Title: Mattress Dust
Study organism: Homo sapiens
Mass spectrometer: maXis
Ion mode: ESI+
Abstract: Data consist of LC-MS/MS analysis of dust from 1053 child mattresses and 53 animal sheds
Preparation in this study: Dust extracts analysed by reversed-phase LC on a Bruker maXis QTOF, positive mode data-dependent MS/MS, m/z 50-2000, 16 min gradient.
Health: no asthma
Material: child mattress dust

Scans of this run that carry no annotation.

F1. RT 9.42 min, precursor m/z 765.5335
{"Mz": [765.5331, 765.4060],
 "intensity": [100, 5]}

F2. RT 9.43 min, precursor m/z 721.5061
{"Mz": [721.5079],
 "intensity": [100]}

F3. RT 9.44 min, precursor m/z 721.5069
{"Mz": [721.5070, 133.0842],
 "intensity": [100, 2]}

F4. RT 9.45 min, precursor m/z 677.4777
{"Mz": [677.4820, 133.0856],
 "intensity": [100, 2]}

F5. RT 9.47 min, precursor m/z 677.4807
{"Mz": [677.4805],
 "intensity": [100]}

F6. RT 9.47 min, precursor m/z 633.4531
{"Mz": [633.4536, 632.3960],
 "intensity": [100, 4]}

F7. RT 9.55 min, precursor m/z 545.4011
{"Mz": [545.3994, 311.2896],
 "intensity": [100, 2]}

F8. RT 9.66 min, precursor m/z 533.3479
{"Mz": [533.3475, 377.2153, 333.1903, 289.1574, 221.1385, 188.0989, 177.1112, 166.0875, 144.0750, 133.0869],
 "intensity": [100, 6, 6, 5, 5, 6, 10, 5, 10, 7]}

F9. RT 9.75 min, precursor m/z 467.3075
{"Mz": [467.3064, 437.2357, 144.0777, 133.0835],
 "intensity": [100, 11, 10, 16]}

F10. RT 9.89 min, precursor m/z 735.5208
{"Mz": [735.5218, 133.0832],
 "intensity": [100, 2]}

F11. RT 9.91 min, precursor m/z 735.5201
{"Mz": [735.5212],
 "intensity": [100]}

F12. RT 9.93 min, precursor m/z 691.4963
{"Mz": [691.4948, 133.0877],
 "intensity": [100, 1]}

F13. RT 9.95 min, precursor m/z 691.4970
{"Mz": [691.6997, 691.4973, 691.3665],
 "intensity": [1, 100, 1]}

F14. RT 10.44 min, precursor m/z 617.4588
{"Mz": [617.5670, 617.4582],
 "intensity": [3, 100]}

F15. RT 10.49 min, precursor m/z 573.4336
{"Mz": [573.4335],
 "intensity": [100]}

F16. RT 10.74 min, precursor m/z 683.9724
{"Mz": [421.2350, 188.1012, 177.1119, 166.0871, 133.0864],
 "intensity": [53, 49, 100, 57, 86]}

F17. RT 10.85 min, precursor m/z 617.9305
{"Mz": [615.4390, 613.3325, 471.3403, 421.2377, 377.2168, 188.1049, 177.1110, 166.0845, 155.0947, 144.0759, 133.0838],
 "intensity": [100, 40, 41, 61, 37, 32, 86, 48, 32, 61, 99]}

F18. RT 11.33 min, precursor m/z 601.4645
{"Mz": [601.4645, 601.3347],
 "intensity": [100, 1]}

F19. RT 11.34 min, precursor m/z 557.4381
{"Mz": [557.4385],
 "intensity": [100]}
